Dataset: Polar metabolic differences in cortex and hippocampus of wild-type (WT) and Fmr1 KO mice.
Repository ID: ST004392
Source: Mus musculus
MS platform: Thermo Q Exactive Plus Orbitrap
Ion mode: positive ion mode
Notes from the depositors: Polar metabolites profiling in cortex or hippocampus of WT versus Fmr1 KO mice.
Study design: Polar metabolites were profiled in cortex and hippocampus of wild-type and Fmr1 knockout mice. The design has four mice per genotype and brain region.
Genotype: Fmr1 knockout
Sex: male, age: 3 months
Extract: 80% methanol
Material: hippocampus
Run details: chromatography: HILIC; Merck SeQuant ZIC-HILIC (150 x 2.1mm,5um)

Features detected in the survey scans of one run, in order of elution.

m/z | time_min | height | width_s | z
297.242 | 2.28 | 5.5e4 | 36 | -
852.799 | 2.28 | 5.4e4 | 22 | -
190.107 | 2.30 | 3.6e5 | 94 | -
232.191 | 2.30 | 2.8e5 | 78 | -
215.978 | 2.30 | 1.7e5 | 16 | -
165.112 | 2.30 | 5.9e4 | 15 | -
212.087 | 2.33 | 1.4e5 | 38 | -
215.094 | 2.33 | 6.1e4 | 39 | -
175.131 | 2.33 | 4.8e4 | 33 | -
124.087 | 2.35 | 1.3e5 | 51 | -
162.058 | 2.35 | 9.7e4 | 41 | -
878.814 | 2.35 | 5.5e4 | 32 | -
876.800 | 2.35 | 5.0e4 | 17 | -
85.051 | 2.35 | 3.6e4 | 13 | -
900.798 | 2.35 | 3.5e4 | 9 | -
243.185 | 2.37 | 1.6e5 | 16 | -
275.106 | 2.37 | 1.4e5 | 45 | -
214.099 | 2.37 | 1.2e5 | 45 | -
115.095 | 2.37 | 1.2e5 | 25 | -
191.085 | 2.37 | 1.1e5 | 17 | -
217.154 | 2.37 | 7.6e4 | 44 | -
108.081 | 2.37 | 6.8e4 | 7 | -
229.170 | 2.37 | 6.2e4 | 17 | -
199.169 | 2.37 | 5.9e4 | 29 | -
136.112 | 2.37 | 4.8e4 | 10 | -
122.097 | 2.37 | 4.7e4 | 17 | -
267.134 | 2.37 | 4.6e4 | 25 | -
140.107 | 2.37 | 4.2e4 | 19 | -
82.066 | 2.37 | 4.0e4 | 17 | -
304.175 | 2.37 | 3.5e4 | 13 | -
124.076 | 2.40 | 9.0e4 | 41 | -
152.100 | 2.40 | 6.1e4 | 25 | -
138.017 | 2.40 | 4.6e4 | 16 | -
181.122 | 2.40 | 4.3e4 | 17 | -
174.058 | 2.40 | 3.5e4 | 9 | -
89.060 | 2.42 | 1.9e5 | 61 | -
130.050 | 2.42 | 1.0e5 | 55 | -
158.083 | 2.42 | 9.2e4 | 16 | -
157.097 | 2.42 | 6.7e4 | 38 | -
245.165 | 2.42 | 5.5e4 | 16 | -
137.046 | 2.42 | 5.1e4 | 20 | -
160.901 | 2.42 | 4.9e4 | 17 | -
212.081 | 2.42 | 4.8e4 | 31 | -
254.248 | 2.42 | 3.9e4 | 9 | -
208.133 | 2.42 | 3.9e4 | 29 | -
180.067 | 2.42 | 3.7e4 | 25 | -
111.117 | 2.42 | 3.2e4 | 12 | -
298.347 | 2.45 | 4.2e5 | 54 | -
83.061 | 2.45 | 3.2e5 | 23 | -
138.091 | 2.45 | 9.0e4 | 33 | -
156.102 | 2.45 | 7.6e4 | 44 | -
134.071 | 2.45 | 4.0e4 | 22 | -
242.175 | 2.45 | 3.7e4 | 15 | -
119.086 | 2.47 | 4.6e5 | 28 | 1
270.315 | 2.47 | 1.1e5 | 68 | -
918.483 | 2.47 | 4.5e4 | 12 | -
107.071 | 2.50 | 9.3e4 | 54 | -
326.378 | 2.50 | 6.3e4 | 45 | -
243.087 | 2.50 | 5.9e4 | 26 | -
115.054 | 2.50 | 4.1e4 | 23 | -
212.128 | 2.50 | 4.0e4 | 7 | -
355.412 | 2.50 | 3.5e4 | 13 | -
136.084 | 2.50 | 3.1e4 | 10 | -
206.025 | 2.52 | 1.1e5 | 12 | -
137.025 | 2.52 | 7.6e4 | 35 | -
170.081 | 2.52 | 4.4e4 | 16 | -
150.091 | 2.52 | 4.0e4 | 10 | -
122.081 | 2.54 | 2.8e5 | 48 | -
255.065 | 2.54 | 7.0e4 | 19 | -
199.217 | 2.54 | 4.2e4 | 23 | -
168.123 | 2.57 | 7.4e4 | 33 | -
278.038 | 2.59 | 3.3e5 | 7 | -
90.092 | 2.59 | 2.6e5 | 52 | -
100.076 | 2.59 | 2.0e5 | 78 | -
236.028 | 2.59 | 1.7e5 | 6 | -
121.966 | 2.59 | 1.4e5 | 13 | -
144.138 | 2.59 | 9.3e4 | 44 | -
203.139 | 2.59 | 9.2e4 | 78 | -
204.069 | 2.59 | 9.1e4 | 45 | -
127.123 | 2.59 | 8.9e4 | 20 | -
280.162 | 2.59 | 8.1e4 | 65 | -
284.961 | 2.59 | 8.1e4 | 46 | -
220.133 | 2.59 | 5.3e4 | 32 | -
292.072 | 2.59 | 5.0e4 | 15 | -
708.510 | 2.59 | 4.2e4 | 23 | -
143.118 | 2.62 | 1.5e5 | 22 | -
212.106 | 2.62 | 8.4e4 | 10 | -
143.081 | 2.62 | 5.2e4 | 33 | -
187.107 | 2.62 | 4.8e4 | 25 | -
934.009 | 2.62 | 4.6e4 | 15 | -
302.196 | 2.62 | 3.4e4 | 13 | -
233.149 | 2.64 | 6.2e4 | 29 | -
420.331 | 2.64 | 4.9e4 | 36 | -
119.049 | 2.64 | 3.6e4 | 15 | -
188.129 | 2.67 | 9.0e4 | 62 | -
216.069 | 2.67 | 3.8e4 | 12 | -
132.066 | 2.69 | 4.3e4 | 17 | -
112.076 | 2.71 | 6.5e4 | 48 | -
131.082 | 2.71 | 6.0e4 | 20 | -
222.149 | 2.71 | 4.4e4 | 12 | -
140.082 | 2.71 | 4.4e4 | 10 | -
200.184 | 2.74 | 2.4e5 | 41 | -
99.092 | 2.74 | 1.4e5 | 16 | -
152.071 | 2.74 | 1.2e5 | 38 | -
105.074 | 2.74 | 7.6e4 | 51 | -
108.081 | 2.74 | 6.8e4 | 10 | -
188.092 | 2.74 | 6.7e4 | 26 | -
223.015 | 2.74 | 5.8e4 | 12 | -
160.901 | 2.74 | 5.7e4 | 13 | -
225.196 | 2.74 | 4.6e4 | 28 | -
128.954 | 2.74 | 4.4e4 | 19 | -
189.122 | 2.74 | 4.1e4 | 19 | -
73.077 | 2.76 | 2.7e5 | 13 | -
112.051 | 2.76 | 1.7e5 | 12 | -
168.065 | 2.76 | 1.1e5 | 12 | -
237.196 | 2.76 | 9.8e4 | 49 | -
113.071 | 2.76 | 7.3e4 | 45 | -
98.060 | 2.76 | 6.8e4 | 35 | -
139.050 | 2.76 | 6.5e4 | 38 | -
165.102 | 2.76 | 5.6e4 | 32 | -
146.060 | 2.76 | 5.5e4 | 29 | -
186.185 | 2.76 | 4.5e4 | 13 | -
81.034 | 2.76 | 3.7e4 | 12 | -
148.042 | 2.79 | 1.3e5 | 9 | -
125.071 | 2.79 | 1.1e5 | 46 | -
298.041 | 2.79 | 7.5e4 | 16 | -
144.102 | 2.79 | 7.4e4 | 42 | -
278.248 | 2.79 | 7.3e4 | 19 | -
160.097 | 2.79 | 6.9e4 | 26 | -
234.185 | 2.79 | 6.0e4 | 39 | -
105.954 | 2.81 | 4.7e5 | 10 | -
531.532 | 2.81 | 4.4e5 | 13 | -
278.038 | 2.81 | 3.9e5 | 7 | -
409.271 | 2.81 | 3.8e5 | 12 | -
290.074 | 2.81 | 3.4e5 | 9 | -
224.914 | 2.81 | 3.1e5 | 9 | -
226.912 | 2.81 | 2.9e5 | 9 | -
200.143 | 2.81 | 2.1e5 | 7 | -
280.036 | 2.81 | 2.0e5 | 9 | -
198.128 | 2.81 | 2.0e5 | 10 | -
125.107 | 2.81 | 1.8e5 | 12 | -
115.087 | 2.81 | 1.8e5 | 33 | -
444.404 | 2.81 | 1.7e5 | 10 | -
141.139 | 2.81 | 1.6e5 | 45 | -
262.253 | 2.81 | 1.6e5 | 9 | -
137.107 | 2.81 | 1.6e5 | 10 | -
221.017 | 2.81 | 1.6e5 | 25 | -
292.072 | 2.81 | 1.5e5 | 9 | -
449.348 | 2.81 | 1.5e5 | 7 | -
182.190 | 2.81 | 1.5e5 | 12 | -
133.076 | 2.81 | 1.4e5 | 12 | -
150.077 | 2.81 | 1.3e5 | 7 | -
153.139 | 2.81 | 1.3e5 | 14 | -
382.041 | 2.81 | 1.2e5 | 9 | -
183.095 | 2.81 | 1.2e5 | 7 | -
229.170 | 2.81 | 1.2e5 | 10 | -
213.138 | 2.81 | 1.2e5 | 12 | -
240.232 | 2.81 | 1.1e5 | 9 | -
129.139 | 2.81 | 1.1e5 | 10 | -
159.075 | 2.81 | 1.1e5 | 10 | -
299.350 | 2.81 | 1.1e5 | 48 | -
204.051 | 2.81 | 1.0e5 | 9 | -
128.071 | 2.81 | 1.0e5 | 48 | -
120.102 | 2.81 | 1.0e5 | 39 | -
101.108 | 2.81 | 9.7e4 | 12 | -
236.027 | 2.81 | 9.7e4 | 10 | -
176.020 | 2.81 | 9.4e4 | 19 | -
373.322 | 2.81 | 8.5e4 | 47 | -
83.086 | 2.81 | 8.5e4 | 49 | -
134.081 | 2.81 | 8.4e4 | 20 | -
209.107 | 2.81 | 8.1e4 | 10 | -
400.244 | 2.81 | 7.6e4 | 46 | -
188.107 | 2.81 | 7.6e4 | 30 | -
352.182 | 2.81 | 7.6e4 | 10 | -
411.094 | 2.81 | 6.5e4 | 10 | -
217.107 | 2.81 | 6.3e4 | 22 | -
99.056 | 2.81 | 4.8e4 | 41 | -
118.069 | 2.83 | 3.1e5 | 30 | -
116.053 | 2.83 | 2.3e5 | 28 | -
192.069 | 2.83 | 1.3e5 | 38 | -
150.058 | 2.83 | 8.6e4 | 41 | -
304.212 | 2.83 | 7.2e4 | 22 | -
169.097 | 2.83 | 5.6e4 | 35 | -
198.112 | 2.86 | 1.0e5 | 32 | -
174.112 | 2.86 | 9.3e4 | 35 | -
279.101 | 2.86 | 9.2e4 | 145 | -
171.146 | 2.88 | 1.1e5 | 29 | -
157.170 | 2.88 | 1.1e5 | 35 | -
157.134 | 2.88 | 8.7e4 | 38 | -
114.055 | 2.88 | 7.5e4 | 48 | -
123.065 | 2.91 | 4.6e5 | 22 | -
123.012 | 2.91 | 2.7e5 | 7 | -
123.076 | 2.91 | 1.7e5 | 19 | -
202.107 | 2.91 | 1.2e5 | 52 | -
296.043 | 2.91 | 1.1e5 | 27 | -
132.089 | 2.91 | 9.6e4 | 45 | -
124.061 | 2.93 | 4.9e5 | 17 | -
123.099 | 2.95 | 4.0e5 | 11 | -
78.034 | 2.95 | 2.8e5 | 20 | -
79.042 | 2.98 | 2.7e5 | 14 | -
